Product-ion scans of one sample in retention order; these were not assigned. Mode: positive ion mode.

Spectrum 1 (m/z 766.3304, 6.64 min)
(184.0732, 10)
(185.0760, 4)
(186.0766, 4)
(579.5299, 24)
(581.5408, 4)
(623.5037, 14)
(625.5154, 25)
(763.5933, 16)
(764.5190, 7)
(764.5978, 100)

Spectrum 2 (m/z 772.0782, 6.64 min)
(184.0728, 11)
(341.3048, 3)
(579.5294, 16)
(580.5380, 2)
(581.5430, 7)
(623.5016, 11)
(625.5153, 53)
(651.5413, 2)
(760.5789, 5)
(761.5831, 7)
(763.5940, 12)
(764.5908, 100)
(766.5461, 85)

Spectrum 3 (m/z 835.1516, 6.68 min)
(86.0974, 4)
(124.9999, 8)
(184.0726, 100)
(184.8560, 3)
(184.9614, 4)
(185.0747, 20)
(524.3698, 3)
(525.3734, 2)
(831.9364, 3)
(832.9410, 12)

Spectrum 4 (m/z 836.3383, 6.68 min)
(124.9997, 5)
(184.0727, 100)
(185.0753, 37)
(186.0771, 17)
(651.5342, 12)
(833.9418, 12)
(834.5975, 2)

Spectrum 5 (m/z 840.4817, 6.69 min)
(184.0731, 18)
(185.0766, 7)
(186.0772, 4)
(652.5361, 3)
(655.5661, 65)
(837.6123, 100)

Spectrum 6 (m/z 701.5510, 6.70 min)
(266.2823, 4)
(279.2694, 4)
(311.2574, 2)
(313.2741, 3)
(337.2744, 100)
(338.2775, 30)
(364.2617, 44)
(365.2655, 14)
(460.2877, 7)
(559.5037, 24)
(560.5059, 15)
(682.5262, 3)
(683.5197, 2)

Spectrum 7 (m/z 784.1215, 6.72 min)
(184.0736, 32)
(385.2757, 4)
(748.5135, 4)
(748.5850, 100)

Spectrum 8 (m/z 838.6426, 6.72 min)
(184.0732, 83)
(185.0764, 27)
(186.0781, 21)
(187.0804, 4)
(651.5384, 4)
(652.5363, 7)
(653.5470, 76)
(697.5193, 4)
(748.5872, 100)
(751.5440, 3)
(783.5680, 4)
(784.5823, 99)
(835.9426, 5)

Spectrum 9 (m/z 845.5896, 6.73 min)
(184.0730, 15)
(185.0766, 3)
(653.5425, 13)
(748.5872, 3)
(784.5795, 3)
(786.6011, 3)
(787.6026, 47)
(838.5361, 4)
(838.6158, 100)

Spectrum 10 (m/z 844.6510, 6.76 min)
(184.0733, 18)
(627.5352, 87)
(703.5705, 7)
(750.5493, 4)
(768.5615, 69)
(786.6011, 100)
(844.6505, 23)

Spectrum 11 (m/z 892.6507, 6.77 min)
(184.0735, 14)
(786.5997, 6)
(834.5970, 27)
(860.6166, 100)
(892.6518, 7)

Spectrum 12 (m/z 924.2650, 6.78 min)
(184.0728, 7)
(786.6034, 5)
(832.5020, 2)
(834.6003, 69)
(860.6164, 100)
(892.6477, 14)
(924.2739, 4)

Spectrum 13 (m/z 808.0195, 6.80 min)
(651.5350, 11)
(652.5383, 16)
(653.5416, 100)
(794.5613, 3)

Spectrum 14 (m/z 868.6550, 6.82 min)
(184.0727, 28)
(651.5342, 3)
(673.5148, 2)
(679.5612, 3)
(727.5645, 5)
(771.5023, 2)
(810.6000, 100)
(811.6014, 4)
(814.5353, 19)
(814.6238, 8)
(820.5910, 9)
(832.5859, 20)
(848.6189, 73)
(868.6475, 28)

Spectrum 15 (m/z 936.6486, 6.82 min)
(184.0731, 25)
(651.5352, 2)
(652.5350, 3)
(727.5734, 6)
(793.5540, 2)
(810.6025, 100)
(811.6138, 3)
(814.5362, 7)
(814.6020, 5)
(820.5948, 6)
(832.5862, 10)
(848.6168, 40)
(868.6414, 27)
(936.6486, 70)

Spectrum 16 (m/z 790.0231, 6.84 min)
(184.0730, 37)
(185.0759, 3)
(579.5302, 3)
(605.5516, 5)
(649.5172, 3)
(720.5893, 100)

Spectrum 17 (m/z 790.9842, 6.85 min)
(184.0729, 17)
(185.0754, 3)
(186.0768, 3)
(605.5516, 24)
(606.5508, 8)
(649.5176, 13)
(650.5211, 7)
(651.5331, 18)
(720.5884, 100)
(734.5671, 11)

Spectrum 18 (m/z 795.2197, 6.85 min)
(651.5329, 3)
(652.5372, 23)
(653.5420, 28)
(654.5439, 100)

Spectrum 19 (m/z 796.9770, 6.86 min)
(184.0736, 3)
(607.5631, 16)
(608.5675, 8)
(627.5352, 3)
(652.5345, 23)
(653.5378, 28)
(654.5457, 100)
(655.5493, 13)
(656.5505, 3)
(794.5612, 2)

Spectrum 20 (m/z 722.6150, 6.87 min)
(124.9990, 2)
(167.0557, 7)
(184.0730, 100)
(185.0762, 34)
(186.0769, 14)
(239.0933, 4)
(299.0601, 59)
(344.9764, 9)
(359.0281, 6)
(415.0371, 11)
(503.1086, 15)
(519.1393, 10)
(536.1640, 45)
(720.2873, 3)

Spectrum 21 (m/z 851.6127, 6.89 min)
(184.0732, 19)
(341.3058, 2)
(627.5352, 31)
(651.5350, 6)
(750.5404, 3)
(836.6165, 100)

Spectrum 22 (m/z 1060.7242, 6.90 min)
(184.0733, 22)
(341.3071, 3)
(627.5351, 57)
(651.5344, 3)
(652.5330, 3)
(744.5895, 4)
(745.5708, 2)
(750.5306, 4)
(793.5593, 2)
(826.5977, 2)
(836.6166, 67)
(851.6268, 48)
(886.5462, 2)
(886.6304, 96)
(1060.7322, 100)

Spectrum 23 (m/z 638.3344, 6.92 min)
(262.2505, 20)
(280.2632, 3)
(341.3052, 14)
(509.1826, 3)
(528.5177, 4)
(546.5181, 30)
(564.5327, 4)
(621.3080, 11)
(627.5338, 100)
(638.3287, 3)

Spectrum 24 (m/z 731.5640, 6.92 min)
(184.0733, 22)
(262.2541, 4)
(293.2268, 2)
(311.2369, 2)
(312.2397, 2)
(341.3050, 6)
(385.2747, 18)
(386.2771, 26)
(509.1903, 2)
(546.5243, 14)
(565.2570, 2)
(621.3045, 14)
(627.5344, 53)
(638.3312, 2)
(638.6065, 6)
(696.5086, 6)
(714.5159, 10)
(731.5594, 100)

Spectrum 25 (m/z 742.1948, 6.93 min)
(184.0732, 21)
(293.2254, 2)
(385.2728, 21)
(386.2748, 29)
(546.5203, 4)
(621.3085, 5)
(627.5331, 29)
(638.6042, 3)
(696.5072, 7)
(714.5215, 6)
(731.5695, 100)

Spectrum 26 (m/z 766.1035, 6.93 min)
(184.0733, 58)
(185.0761, 4)
(605.5372, 8)
(625.5128, 3)
(707.4913, 6)
(746.6047, 100)

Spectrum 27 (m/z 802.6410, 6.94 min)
(184.0735, 7)
(203.1798, 2)
(330.2811, 2)
(341.3061, 24)
(395.3161, 2)
(413.3054, 3)
(627.5349, 100)
(744.5919, 45)

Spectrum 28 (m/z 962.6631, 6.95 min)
(184.0739, 12)
(633.5833, 1)
(677.5508, 7)
(744.5898, 1)
(760.5845, 6)
(762.5925, 1)
(818.6044, 24)
(959.5933, 1)
(962.6650, 100)

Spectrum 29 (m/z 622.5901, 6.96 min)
(59.0630, 22)
(250.2510, 5)
(262.2527, 57)
(280.2614, 8)
(516.5120, 3)
(528.5165, 8)
(546.5236, 100)
(622.5861, 77)

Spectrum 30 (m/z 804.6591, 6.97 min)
(184.0724, 16)
(361.2737, 6)
(378.2763, 4)
(546.5241, 3)
(597.5228, 3)
(622.5847, 6)
(738.5415, 26)
(746.6031, 100)
(804.6508, 24)

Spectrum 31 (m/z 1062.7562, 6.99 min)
(184.0725, 13)
(848.6146, 100)
(1062.7490, 82)

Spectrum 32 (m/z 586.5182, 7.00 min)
(279.0926, 24)
(349.2295, 5)
(366.1993, 11)
(366.2236, 11)
(366.2616, 62)
(366.2890, 22)
(551.4760, 7)
(551.5284, 30)
(586.5251, 100)

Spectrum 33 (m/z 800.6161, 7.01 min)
(125.0002, 2)
(184.0733, 81)
(741.4808, 9)
(741.6294, 4)
(759.6377, 82)
(800.6064, 100)

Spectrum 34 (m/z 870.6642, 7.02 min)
(184.0729, 17)
(631.5660, 3)
(675.5302, 3)
(757.5209, 2)
(760.5798, 50)
(812.6155, 98)
(816.6411, 100)
(870.6600, 6)

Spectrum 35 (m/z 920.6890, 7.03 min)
(184.0724, 9)
(577.5721, 2)
(578.5712, 2)
(729.5884, 4)
(760.5859, 27)
(779.6011, 7)
(812.6147, 100)
(816.6457, 70)
(860.5767, 5)
(862.6302, 18)
(870.5873, 4)
(870.6412, 11)
(902.6857, 5)
(920.6859, 13)

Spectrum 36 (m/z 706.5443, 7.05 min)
(266.2861, 4)
(279.2700, 4)
(292.3013, 2)
(313.2731, 36)
(339.2901, 80)
(361.2765, 4)
(364.2609, 27)
(385.2729, 3)
(390.2786, 13)
(462.2979, 2)
(561.5236, 24)
(565.5393, 4)
(684.5364, 4)
(702.5446, 100)
(706.5487, 20)

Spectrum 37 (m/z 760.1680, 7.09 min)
(184.0736, 100)
(185.0762, 9)
(364.2646, 2)
(389.3066, 6)
(611.5389, 3)
(613.5563, 58)
(742.6309, 2)
(752.5604, 27)
(754.5743, 59)

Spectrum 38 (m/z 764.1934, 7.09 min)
(125.0002, 3)
(184.0733, 100)
(185.0763, 32)
(186.0778, 12)
(579.5352, 2)
(613.5491, 2)
(754.5724, 3)
(759.6312, 2)
(760.6238, 29)
(762.1692, 6)

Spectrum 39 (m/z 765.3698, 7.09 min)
(125.0004, 2)
(184.0738, 100)
(185.0769, 35)
(186.0781, 23)
(187.0811, 3)
(580.5378, 3)
(624.5067, 2)
(763.1745, 4)
(763.6086, 8)

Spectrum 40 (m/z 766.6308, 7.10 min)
(184.0738, 100)
(185.0772, 43)
(186.0783, 41)
(187.0819, 10)
(580.5387, 4)
(581.5374, 6)
(625.5175, 7)
(651.5298, 3)
(764.6103, 15)

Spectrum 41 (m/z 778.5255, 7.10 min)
(308.3050, 3)
(385.2758, 43)
(386.2792, 76)
(387.2824, 55)
(389.3069, 12)
(390.2791, 5)
(392.2947, 28)
(393.2981, 41)
(394.3014, 22)
(509.2869, 6)
(510.2903, 6)
(635.5385, 4)
(636.5455, 6)
(637.5533, 100)
(760.5572, 8)
(765.6159, 6)
(766.6171, 11)
(776.0872, 4)

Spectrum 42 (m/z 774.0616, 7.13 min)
(184.0721, 7)
(574.5156, 100)
(610.5861, 16)
(632.5540, 2)
(633.5395, 3)
(731.4874, 4)
(762.5909, 2)

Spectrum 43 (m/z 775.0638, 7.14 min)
(164.0076, 2)
(184.0727, 17)
(385.2715, 3)
(574.5164, 100)
(605.5520, 3)
(610.5844, 19)
(631.5606, 2)
(632.5524, 3)
(633.5203, 3)
(633.5462, 4)
(633.5750, 4)
(731.5061, 12)
(762.5926, 7)

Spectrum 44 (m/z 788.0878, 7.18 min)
(86.0975, 3)
(124.9997, 8)
(184.0724, 100)
(184.8564, 6)
(184.9615, 5)
(185.0651, 4)
(185.1680, 4)
(504.3439, 3)
(506.3561, 2)
(524.3706, 8)
(605.5466, 3)
(728.5620, 3)
(786.1031, 20)

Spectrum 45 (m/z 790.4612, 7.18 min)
(124.9995, 4)
(184.0725, 100)
(185.0751, 41)
(186.0770, 22)
(525.3727, 2)
(788.1044, 11)
(788.6183, 6)

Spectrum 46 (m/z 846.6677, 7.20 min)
(184.0730, 13)
(788.6159, 100)
(791.6274, 10)
(846.6700, 23)

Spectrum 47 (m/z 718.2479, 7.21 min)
(147.1171, 7)
(159.0806, 7)
(215.1439, 15)
(223.0521, 50)
(241.0631, 12)
(243.1745, 6)
(271.2059, 29)
(279.1149, 100)
(287.0250, 5)
(297.1261, 17)
(305.0345, 7)
(335.1780, 19)
(343.0867, 16)
(361.0973, 10)
(437.1282, 6)
(493.1906, 9)
(549.2538, 6)
(605.3170, 84)

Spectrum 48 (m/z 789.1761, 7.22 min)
(86.0973, 3)
(124.9996, 7)
(184.0726, 100)
(184.8556, 2)
(184.9599, 4)
(185.0749, 25)
(524.3704, 3)
(525.3736, 3)
(579.5347, 6)
(786.6591, 2)
(787.1031, 12)
(787.6554, 4)

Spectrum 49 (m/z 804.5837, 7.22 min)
(124.9989, 3)
(184.0728, 61)
(185.0754, 13)
(415.3211, 2)
(580.5375, 5)
(663.5726, 6)
(788.6154, 7)
(789.6200, 100)
(804.5922, 22)

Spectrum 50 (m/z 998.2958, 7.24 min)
(184.0729, 31)
(355.0703, 3)
(371.1008, 4)
(445.1223, 2)
(814.6339, 100)
(998.2897, 16)

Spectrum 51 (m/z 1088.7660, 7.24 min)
(184.0736, 7)
(355.0702, 2)
(359.0301, 1)
(371.1012, 3)
(429.0873, 2)
(445.1220, 2)
(503.1085, 1)
(810.5995, 1)
(814.6319, 30)
(963.2598, 1)
(998.2872, 15)
(1088.7692, 100)

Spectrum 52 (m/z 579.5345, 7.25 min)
(57.0735, 1)
(143.0159, 25)
(161.0290, 4)
(253.2542, 3)
(262.2545, 1)
(263.2552, 1)
(301.1393, 9)
(329.2149, 30)
(347.2250, 2)
(515.4138, 62)
(532.4357, 13)
(561.5500, 4)
(579.5317, 100)

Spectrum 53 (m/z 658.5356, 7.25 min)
(143.0151, 4)
(253.2533, 2)
(285.2220, 2)
(301.1425, 10)
(329.2138, 11)
(339.2929, 9)
(515.4136, 34)
(532.4390, 6)
(561.5450, 4)
(579.5363, 100)
(641.5133, 4)
(658.5396, 7)

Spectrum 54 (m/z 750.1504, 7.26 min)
(301.1427, 5)
(329.2162, 10)
(339.2888, 14)
(359.2593, 4)
(361.2727, 3)
(390.2684, 3)
(515.4144, 29)
(532.4303, 8)
(579.5306, 100)
(607.5449, 2)
(607.5658, 3)
(608.5632, 5)
(609.5583, 19)
(623.5153, 3)
(641.4985, 3)
(641.5235, 3)
(658.5452, 16)
(707.5026, 6)

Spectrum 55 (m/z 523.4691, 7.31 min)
(57.0748, 2)
(71.0863, 2)
(123.1172, 2)
(149.0217, 16)
(279.0870, 3)
(300.1796, 2)
(301.1404, 100)
(366.2123, 7)
(366.2488, 7)
(366.2699, 17)
(461.3137, 2)
(478.2547, 2)
(478.3831, 10)
(478.4708, 2)
(478.5016, 5)

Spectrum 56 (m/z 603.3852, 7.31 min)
(149.0194, 5)
(149.0310, 5)
(279.0892, 7)
(300.1870, 3)
(301.1411, 100)
(366.2003, 4)
(366.2486, 3)
(366.2687, 13)
(478.3849, 3)
(478.4049, 15)
(478.4677, 4)
(478.4955, 3)
(523.3876, 3)
(523.4738, 76)
(523.5227, 4)
(523.5754, 5)
(523.6024, 7)
(523.6287, 3)

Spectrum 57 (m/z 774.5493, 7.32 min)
(184.0728, 45)
(185.0755, 5)
(265.2703, 2)
(385.2738, 2)
(413.3077, 3)
(578.5725, 5)
(605.5502, 100)
(633.5693, 7)
(731.4961, 3)
(740.6275, 16)
(758.5753, 37)
(774.5494, 4)

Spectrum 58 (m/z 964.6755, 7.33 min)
(184.0731, 17)
(655.5679, 87)
(657.5662, 2)
(659.5781, 7)
(757.5107, 2)
(796.5847, 10)
(800.5712, 26)
(800.6536, 32)
(835.6600, 4)
(964.6804, 100)

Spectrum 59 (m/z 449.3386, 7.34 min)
(59.0629, 16)
(149.0230, 100)
(167.0328, 9)
(279.1594, 6)
(391.2835, 18)
(449.3358, 5)

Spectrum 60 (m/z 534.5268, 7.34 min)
(145.0131, 3)
(149.0224, 100)
(167.0325, 14)
(264.2676, 15)
(279.1624, 15)
(391.2808, 37)
(449.3411, 20)
(516.4972, 2)
(534.5203, 24)

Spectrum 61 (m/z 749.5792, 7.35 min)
(184.0728, 2)
(264.2684, 11)
(548.5359, 12)
(606.5520, 6)
(607.5569, 5)
(608.5613, 25)
(624.6050, 100)
(749.5889, 39)

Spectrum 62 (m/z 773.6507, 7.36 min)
(184.0726, 25)
(576.5719, 2)
(613.5549, 6)
(615.5664, 3)
(631.5662, 96)
(632.5692, 51)
(738.6270, 6)
(754.5723, 17)
(756.5674, 16)
(773.6424, 100)

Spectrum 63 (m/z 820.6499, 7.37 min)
(184.0730, 3)
(677.5504, 2)
(679.5652, 100)
(760.5828, 5)
(762.5989, 13)
(805.6765, 7)
(806.5677, 5)
(806.6847, 28)
(818.5707, 15)

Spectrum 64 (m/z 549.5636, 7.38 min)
(252.2688, 9)
(253.2718, 10)
(264.2688, 94)
(265.2722, 100)
(282.2798, 12)
(283.2836, 13)
(519.5344, 6)
(531.5342, 26)
(547.7968, 2)

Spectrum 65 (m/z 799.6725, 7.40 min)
(184.0727, 13)
(339.2872, 3)
(392.2893, 2)
(658.5802, 6)
(663.4960, 100)
(716.5626, 12)
(799.6625, 38)

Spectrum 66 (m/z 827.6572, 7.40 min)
(184.0731, 6)
(197.0806, 3)
(392.2877, 2)
(616.5456, 1)
(644.5978, 9)
(658.5793, 6)
(663.4951, 46)
(686.5550, 3)
(716.5582, 5)
(740.5211, 2)
(756.5043, 2)
(768.5203, 1)
(768.5888, 12)
(771.5125, 3)
(784.5309, 5)
(799.5441, 14)
(799.6587, 43)
(827.6556, 100)

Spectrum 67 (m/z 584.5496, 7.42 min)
(135.1198, 3)
(285.2393, 5)
(311.2589, 72)
(313.2733, 87)
(339.2937, 5)
(549.4877, 100)
(567.5020, 6)

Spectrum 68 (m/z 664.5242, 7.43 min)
(227.1829, 2)
(257.2469, 2)
(293.2269, 7)
(311.2383, 10)
(313.2754, 100)
(385.2723, 22)
(589.5402, 3)
(623.5052, 48)
(641.5121, 28)
(658.5410, 80)

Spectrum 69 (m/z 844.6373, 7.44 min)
(184.0733, 4)
(197.0812, 5)
(313.2740, 2)
(623.5038, 4)
(658.5350, 7)
(664.4972, 100)
(679.3815, 2)
(679.4706, 27)
(699.4805, 3)
(699.5634, 44)
(703.5642, 5)
(784.5148, 3)
(786.5967, 6)
(788.6178, 5)
(801.5347, 3)
(827.6269, 5)

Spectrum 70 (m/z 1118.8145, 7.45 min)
(184.0730, 6)
(197.0816, 1)
(658.5392, 1)
(664.4986, 13)
(679.4712, 3)
(699.5623, 5)
(703.5646, 2)
(784.5148, 1)
(785.5424, 1)
(786.5992, 2)
(788.6138, 2)
(801.5314, 1)
(827.6157, 1)
(844.5828, 32)
(1118.8149, 100)

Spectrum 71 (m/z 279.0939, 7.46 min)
(121.0287, 10)
(149.0227, 100)
(205.0857, 17)

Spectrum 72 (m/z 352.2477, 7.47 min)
(59.0617, 2)
(74.0973, 23)
(87.0450, 3)
(149.0228, 13)
(203.1303, 2)
(205.0818, 3)
(279.0912, 3)
(301.1412, 100)
(313.1430, 4)
(313.2744, 22)
(337.2135, 17)

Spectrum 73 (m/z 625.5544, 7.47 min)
(59.0623, 25)
(60.0638, 3)
(149.0211, 7)
(279.1077, 3)
(301.1412, 100)
(313.1542, 2)
(313.1734, 3)
(313.2729, 23)
(337.1187, 2)
(337.2099, 14)
(352.2308, 6)
(352.2505, 6)
(352.2717, 5)
(352.3581, 42)
(529.0861, 2)

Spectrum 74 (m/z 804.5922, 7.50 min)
(184.0723, 9)
(385.2737, 2)
(392.2916, 9)
(413.3037, 22)
(414.2691, 2)
(536.3106, 2)
(653.5403, 2)
(663.5691, 6)
(735.5310, 2)
(742.5057, 6)
(744.5149, 2)
(748.5269, 5)
(748.6221, 16)
(759.5349, 2)
(794.5965, 18)
(802.5508, 4)
(802.6303, 54)
(804.5988, 100)

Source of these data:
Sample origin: Mus musculus
Sample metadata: material: retinal tissue; sex: female; time: 1 year old; method: QTOF positive mode
Project: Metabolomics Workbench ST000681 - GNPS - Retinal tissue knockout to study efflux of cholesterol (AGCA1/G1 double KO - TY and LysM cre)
